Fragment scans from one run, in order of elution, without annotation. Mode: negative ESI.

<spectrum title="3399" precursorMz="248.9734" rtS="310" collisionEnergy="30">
<masses>248.943 248.974 249.004 249.044</masses>
<heights>1 100 1 1</heights>
</spectrum>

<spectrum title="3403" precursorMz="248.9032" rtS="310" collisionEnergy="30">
<masses>248.902 248.944 248.950 248.973 249.004</masses>
<heights>1 1 1 100 1</heights>
</spectrum>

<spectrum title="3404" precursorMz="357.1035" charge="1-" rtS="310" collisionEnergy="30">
<masses>53.995 68.994 86.043 87.020 99.925 100.925 112.985 116.927 121.028 185.896 187.016</masses>
<heights>5 16 5 5 15 11 100 6 6 6 6</heights>
</spectrum>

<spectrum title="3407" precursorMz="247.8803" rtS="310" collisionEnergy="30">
<masses>101.924 118.923 134.894 135.873 155.865 212.911 223.819 224.963</masses>
<heights>4 57 18 3 3 100 11 5</heights>
</spectrum>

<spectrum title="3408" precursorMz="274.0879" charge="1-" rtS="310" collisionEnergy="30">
<masses>99.925 100.932 102.111 130.041 199.851 223.807</masses>
<heights>63 52 49 45 51 100</heights>
</spectrum>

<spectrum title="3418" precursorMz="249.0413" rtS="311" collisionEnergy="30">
<masses>248.942 248.973 248.997 249.003 249.046</masses>
<heights>1 100 1 1 1</heights>
</spectrum>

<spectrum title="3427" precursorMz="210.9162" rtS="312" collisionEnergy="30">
<masses>112.985 116.929 210.916</masses>
<heights>4 100 74</heights>
</spectrum>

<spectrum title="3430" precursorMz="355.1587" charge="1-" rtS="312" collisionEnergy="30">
<masses>55.894 67.089 84.938 99.925 100.933 102.118 108.920 115.920 116.927 145.951 147.986 181.910 193.863 197.855 232.288 232.736 343.158 355.158</masses>
<heights>4 4 5 41 12 4 4 24 100 4 4 4 4 4 4 5 9 82</heights>
</spectrum>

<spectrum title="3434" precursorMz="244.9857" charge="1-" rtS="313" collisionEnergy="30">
<masses>99.925 118.923 180.989 200.859 201.850</masses>
<heights>7 94 100 7 6</heights>
</spectrum>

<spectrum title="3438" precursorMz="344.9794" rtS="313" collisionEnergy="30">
<masses>64.000 83.041 118.923 171.818 191.793 225.138 280.984 283.073 340.245</masses>
<heights>14 14 26 19 16 21 100 19 16</heights>
</spectrum>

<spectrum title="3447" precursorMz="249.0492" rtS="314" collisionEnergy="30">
<masses>248.944 248.974 249.005</masses>
<heights>1 100 1</heights>
</spectrum>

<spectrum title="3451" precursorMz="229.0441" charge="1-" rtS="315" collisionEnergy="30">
<masses>68.994 102.928 112.985 182.988 196.916</masses>
<heights>21 7 84 4 100</heights>
</spectrum>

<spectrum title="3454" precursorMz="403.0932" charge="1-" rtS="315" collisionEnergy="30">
<masses>78.016 83.015 100.932 115.920 158.975 222.016 222.028 264.891 279.807 316.992</masses>
<heights>12 11 54 100 56 62 13 13 13 13</heights>
</spectrum>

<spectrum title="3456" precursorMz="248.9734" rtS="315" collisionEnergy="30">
<masses>248.943 248.949 248.973 248.997</masses>
<heights>1 1 100 1</heights>
</spectrum>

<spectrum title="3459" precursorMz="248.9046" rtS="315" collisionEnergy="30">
<masses>248.944 248.950 248.973 249.005</masses>
<heights>1 1 100 1</heights>
</spectrum>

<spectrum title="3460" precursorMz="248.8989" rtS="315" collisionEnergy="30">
<masses>248.902 248.944 248.973 249.004</masses>
<heights>1 1 100 1</heights>
</spectrum>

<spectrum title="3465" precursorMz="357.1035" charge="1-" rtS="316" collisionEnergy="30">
<masses>55.912 68.994 99.925 99.949 100.925 112.984 115.920 121.029 147.122 236.794 278.850 297.044</masses>
<heights>6 22 18 5 11 100 9 6 6 6 5 6</heights>
</spectrum>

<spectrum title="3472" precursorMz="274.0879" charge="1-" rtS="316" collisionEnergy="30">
<masses>99.925 116.928 118.139 120.131 134.023 150.155 161.064 175.074 199.850 223.801 223.815 236.192</masses>
<heights>45 42 49 51 50 42 50 53 67 100 64 49</heights>
</spectrum>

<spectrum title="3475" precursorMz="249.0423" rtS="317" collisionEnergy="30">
<masses>248.944 248.950 248.974 249.004 249.049</masses>
<heights>1 1 100 1 1</heights>
</spectrum>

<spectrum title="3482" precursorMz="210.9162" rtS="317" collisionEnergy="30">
<masses>112.984 116.929 210.916</masses>
<heights>5 100 66</heights>
</spectrum>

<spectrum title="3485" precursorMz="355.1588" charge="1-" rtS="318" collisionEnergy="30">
<masses>53.057 67.062 69.066 95.002 99.925 100.932 112.984 113.062 115.920 116.927 118.925 153.165 311.168 335.989 343.158 355.159</masses>
<heights>3 4 5 4 44 14 4 4 23 100 3 3 8 4 7 77</heights>
</spectrum>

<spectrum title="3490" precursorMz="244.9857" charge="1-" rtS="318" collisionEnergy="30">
<masses>99.925 116.928 118.923 180.989 200.859 201.850 223.797</masses>
<heights>8 4 100 100 7 4 3</heights>
</spectrum>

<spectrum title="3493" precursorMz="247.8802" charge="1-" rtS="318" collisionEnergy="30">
<masses>89.958 101.924 118.923 134.894 212.911 224.964</masses>
<heights>5 4 66 16 100 14</heights>
</spectrum>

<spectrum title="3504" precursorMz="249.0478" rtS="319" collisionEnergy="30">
<masses>248.901 248.943 248.973 249.004</masses>
<heights>1 1 100 1</heights>
</spectrum>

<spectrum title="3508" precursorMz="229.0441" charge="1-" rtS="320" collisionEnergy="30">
<masses>68.994 102.928 112.985 182.988 196.916</masses>
<heights>21 7 84 3 100</heights>
</spectrum>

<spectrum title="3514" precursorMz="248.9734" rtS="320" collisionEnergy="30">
<masses>248.944 248.950 248.974 249.004 249.046</masses>
<heights>1 1 100 1 1</heights>
</spectrum>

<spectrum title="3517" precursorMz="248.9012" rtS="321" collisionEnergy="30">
<masses>248.943 248.950 248.973 249.004 249.048</masses>
<heights>1 1 100 1 1</heights>
</spectrum>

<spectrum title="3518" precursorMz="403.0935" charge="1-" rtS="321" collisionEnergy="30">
<masses>58.890 99.985 100.932 115.920 158.975 222.020 225.134 235.090 298.161 341.156 342.803 361.660</masses>
<heights>16 14 100 90 62 64 22 19 16 19 18 16</heights>
</spectrum>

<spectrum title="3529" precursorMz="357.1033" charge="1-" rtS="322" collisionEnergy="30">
<masses>67.963 68.995 99.925 100.925 112.985 115.920 117.972 131.146 228.815 277.827 306.680</masses>
<heights>5 22 15 10 100 8 6 6 5 6 5</heights>
</spectrum>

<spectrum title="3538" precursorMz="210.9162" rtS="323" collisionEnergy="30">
<masses>112.985 116.929 210.916</masses>
<heights>5 100 69</heights>
</spectrum>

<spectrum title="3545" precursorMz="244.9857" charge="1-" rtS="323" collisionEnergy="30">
<masses>99.925 116.927 118.923 180.989 200.859 201.850</masses>
<heights>8 4 100 99 7 6</heights>
</spectrum>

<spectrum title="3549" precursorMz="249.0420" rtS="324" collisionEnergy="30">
<masses>248.944 248.974 249.004</masses>
<heights>1 100 1</heights>
</spectrum>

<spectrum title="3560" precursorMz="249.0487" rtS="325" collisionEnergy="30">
<masses>248.943 248.973 249.004</masses>
<heights>1 100 1</heights>
</spectrum>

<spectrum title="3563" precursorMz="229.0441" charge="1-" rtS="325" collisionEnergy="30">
<masses>68.995 102.928 112.985 182.988 196.916</masses>
<heights>22 7 85 4 100</heights>
</spectrum>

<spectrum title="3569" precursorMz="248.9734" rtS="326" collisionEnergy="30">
<masses>248.902 248.943 248.973 249.004</masses>
<heights>1 1 100 1</heights>
</spectrum>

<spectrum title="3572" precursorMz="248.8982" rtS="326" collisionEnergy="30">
<masses>248.944 248.973 249.005 249.046</masses>
<heights>1 100 1 1</heights>
</spectrum>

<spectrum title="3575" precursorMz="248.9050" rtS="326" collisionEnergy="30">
<masses>248.898 248.943 248.949 248.973 248.997 249.004</masses>
<heights>1 1 1 100 1 1</heights>
</spectrum>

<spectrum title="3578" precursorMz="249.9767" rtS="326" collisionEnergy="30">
<masses>87.924 103.919 160.990 204.980 212.911 249.977</masses>
<heights>1 1 1 1 1 100</heights>
</spectrum>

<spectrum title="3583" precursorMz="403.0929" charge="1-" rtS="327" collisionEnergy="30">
<masses>100.932 115.920 158.975 215.274 222.003 222.018</masses>
<heights>49 100 72 17 35 78</heights>
</spectrum>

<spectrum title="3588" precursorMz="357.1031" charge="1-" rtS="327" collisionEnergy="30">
<masses>68.994 77.946 92.046 99.925 100.925 107.073 112.984 115.920 118.926 121.028</masses>
<heights>26 4 4 15 7 5 100 5 6 11</heights>
</spectrum>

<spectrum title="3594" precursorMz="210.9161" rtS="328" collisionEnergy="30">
<masses>112.984 116.929 210.916</masses>
<heights>6 100 72</heights>
</spectrum>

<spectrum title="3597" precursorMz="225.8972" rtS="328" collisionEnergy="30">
<masses>68.004 96.982 102.111 108.125 139.896 147.153 147.159 160.118 165.215</masses>
<heights>44 61 52 56 100 60 50 54 54</heights>
</spectrum>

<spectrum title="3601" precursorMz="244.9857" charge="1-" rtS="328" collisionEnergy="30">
<masses>99.925 112.985 116.928 118.923 180.989 200.859 201.849</masses>
<heights>5 3 4 90 100 4 4</heights>
</spectrum>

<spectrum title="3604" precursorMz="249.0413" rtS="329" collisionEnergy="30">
<masses>248.943 248.949 248.973 248.997 249.046</masses>
<heights>1 1 100 1 1</heights>
</spectrum>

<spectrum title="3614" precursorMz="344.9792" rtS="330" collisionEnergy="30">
<masses>62.088 64.002 71.063 99.925 104.954 197.080 198.004 280.983 331.080</masses>
<heights>12 12 11 14 12 13 13 100 15</heights>
</spectrum>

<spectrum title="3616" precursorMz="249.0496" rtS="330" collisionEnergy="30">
<masses>248.943 248.974 249.004</masses>
<heights>1 100 1</heights>
</spectrum>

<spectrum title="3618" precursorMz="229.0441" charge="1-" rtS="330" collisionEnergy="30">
<masses>68.995 102.928 112.985 182.988 196.916</masses>
<heights>21 7 83 4 100</heights>
</spectrum>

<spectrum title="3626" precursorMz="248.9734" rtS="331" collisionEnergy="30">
<masses>248.943 248.973 249.004 249.043</masses>
<heights>1 100 1 1</heights>
</spectrum>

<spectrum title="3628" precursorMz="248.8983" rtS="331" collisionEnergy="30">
<masses>248.943 248.950 248.974 249.004 249.046</masses>
<heights>1 1 100 1 1</heights>
</spectrum>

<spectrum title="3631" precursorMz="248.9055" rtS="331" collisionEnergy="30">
<masses>248.899 248.943 248.949 248.973 248.997</masses>
<heights>1 1 1 100 1</heights>
</spectrum>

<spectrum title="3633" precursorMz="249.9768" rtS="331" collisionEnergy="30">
<masses>103.919 160.990 204.980 212.911 249.977</masses>
<heights>1 1 1 1 100</heights>
</spectrum>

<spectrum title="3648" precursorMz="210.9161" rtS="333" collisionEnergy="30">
<masses>112.985 116.929 210.916</masses>
<heights>5 100 66</heights>
</spectrum>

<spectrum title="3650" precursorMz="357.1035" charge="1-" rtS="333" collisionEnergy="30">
<masses>68.995 99.925 100.925 101.119 112.985 125.935 154.148 213.103 273.766 316.242 352.096</masses>
<heights>20 9 10 4 100 4 4 6 5 5 5</heights>
</spectrum>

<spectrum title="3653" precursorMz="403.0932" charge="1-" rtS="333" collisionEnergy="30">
<masses>51.004 56.994 59.910 63.919 100.932 115.920 119.160 158.975 188.181 217.208 222.020 335.987 336.726 374.046</masses>
<heights>22 19 19 21 93 93 21 100 23 22 95 23 28 25</heights>
</spectrum>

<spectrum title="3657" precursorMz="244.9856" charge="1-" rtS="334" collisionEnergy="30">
<masses>99.924 116.928 118.923 180.989 200.859 201.849 223.799</masses>
<heights>7 4 91 100 6 7 6</heights>
</spectrum>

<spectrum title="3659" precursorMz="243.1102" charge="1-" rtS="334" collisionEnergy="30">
<masses>68.995 87.055 99.925 102.928 112.984 115.920 116.928 146.960 148.956 159.125 174.956 184.864 187.120 196.916 199.851 202.874 215.115 228.906</masses>
<heights>5 4 7 4 23 6 9 10 5 5 23 51 16 13 100 26 28 11</heights>
</spectrum>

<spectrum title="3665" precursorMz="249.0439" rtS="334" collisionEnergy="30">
<masses>248.901 248.943 248.949 248.974 248.997 249.004</masses>
<heights>1 1 1 100 1 1</heights>
</spectrum>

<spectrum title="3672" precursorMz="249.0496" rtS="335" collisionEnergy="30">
<masses>248.943 248.949 248.973 249.004</masses>
<heights>1 1 100 1</heights>
</spectrum>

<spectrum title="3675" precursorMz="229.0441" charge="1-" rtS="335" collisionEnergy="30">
<masses>68.995 102.928 112.985 182.988 196.916</masses>
<heights>21 7 85 3 100</heights>
</spectrum>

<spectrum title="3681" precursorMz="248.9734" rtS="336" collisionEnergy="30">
<masses>248.901 248.943 248.973 249.004</masses>
<heights>1 1 100 1</heights>
</spectrum>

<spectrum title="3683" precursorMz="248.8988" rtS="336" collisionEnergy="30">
<masses>248.943 248.973 248.997 249.003 249.046</masses>
<heights>1 100 1 1 1</heights>
</spectrum>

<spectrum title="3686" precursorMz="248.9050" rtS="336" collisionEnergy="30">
<masses>248.944 248.973 249.005</masses>
<heights>1 100 1</heights>
</spectrum>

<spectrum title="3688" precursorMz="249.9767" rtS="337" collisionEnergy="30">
<masses>87.924 103.919 160.990 204.980 212.911 249.977</masses>
<heights>1 1 1 1 1 100</heights>
</spectrum>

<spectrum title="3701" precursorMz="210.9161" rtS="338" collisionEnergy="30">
<masses>112.985 116.929 210.916</masses>
<heights>5 100 69</heights>
</spectrum>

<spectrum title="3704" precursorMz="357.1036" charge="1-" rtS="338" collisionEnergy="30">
<masses>65.940 68.995 98.024 99.925 100.925 112.984 115.920 137.888 223.279 246.971 271.905 282.923</masses>
<heights>5 27 5 16 10 100 6 4 13 4 5 4</heights>
</spectrum>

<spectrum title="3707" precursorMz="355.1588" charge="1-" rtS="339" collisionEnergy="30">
<masses>65.956 66.089 84.938 98.878 99.925 100.932 104.036 115.920 116.927 117.935 222.024 305.363 311.170 325.147 343.159 355.159</masses>
<heights>3 3 4 3 32 11 3 21 100 4 18 3 5 3 6 69</heights>
</spectrum>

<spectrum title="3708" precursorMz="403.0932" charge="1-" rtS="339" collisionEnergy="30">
<masses>63.924 63.986 64.072 100.932 115.920 140.930 158.975 183.778 222.001 222.015 222.030 225.127 348.056 379.837</masses>
<heights>15 15 13 70 100 15 60 16 18 74 14 15 17 15</heights>
</spectrum>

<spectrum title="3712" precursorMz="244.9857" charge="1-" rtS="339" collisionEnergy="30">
<masses>99.925 118.923 180.989 200.858 201.849 223.794</masses>
<heights>7 78 100 4 3 4</heights>
</spectrum>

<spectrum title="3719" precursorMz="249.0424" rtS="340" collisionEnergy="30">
<masses>248.943 248.949 248.973 248.997 249.043</masses>
<heights>1 1 100 1 1</heights>
</spectrum>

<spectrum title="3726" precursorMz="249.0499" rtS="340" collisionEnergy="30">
<masses>248.943 248.973 249.004</masses>
<heights>1 100 1</heights>
</spectrum>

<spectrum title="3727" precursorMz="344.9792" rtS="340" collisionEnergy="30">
<masses>58.966 82.946 100.065 105.052 212.910 225.124 241.183 280.982 315.100</masses>
<heights>14 15 14 14 16 18 15 100 18</heights>
</spectrum>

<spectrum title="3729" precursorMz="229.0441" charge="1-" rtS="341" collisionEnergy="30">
<masses>68.995 102.928 112.985 182.988 196.915</masses>
<heights>21 7 89 4 100</heights>
</spectrum>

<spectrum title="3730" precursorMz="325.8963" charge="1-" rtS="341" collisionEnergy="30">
<masses>68.885 74.920 81.942 89.870 118.923 120.068 128.009 144.863 174.130 176.827 212.911 261.725 263.942</masses>
<heights>7 7 9 7 39 8 9 9 10 7 100 9 8</heights>
</spectrum>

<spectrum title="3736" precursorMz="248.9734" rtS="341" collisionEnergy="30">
<masses>248.944 248.973 249.005</masses>
<heights>1 100 1</heights>
</spectrum>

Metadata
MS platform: Thermo Q Exactive HF-X Orbitrap
Study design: Lipidomics of plasma lipoprotein fractions separated by size exclusion chromatography from transgenic mice carrying human PNPLA3 I148M or wild-type PNPLA3. The aim is to compare triglyceride abundance across VLDL fractions to assess VLDL secretion differences.
Preparation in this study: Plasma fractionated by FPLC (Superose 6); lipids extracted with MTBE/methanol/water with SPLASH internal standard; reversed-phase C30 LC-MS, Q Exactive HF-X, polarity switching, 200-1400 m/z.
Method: reversed phase C30, polarity switching
Run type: pooled QC
This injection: sec fraction: QC Pool; chromatography: Reversed phase; Thermo Accucore C30 (150 x 2.1 mm, 2.6 µm)
Dataset: Lipidomics characterization from plasma VLDL fractions isolated from human PNPLA3 wild type and human PNPLA3(I148M) knock in mice.
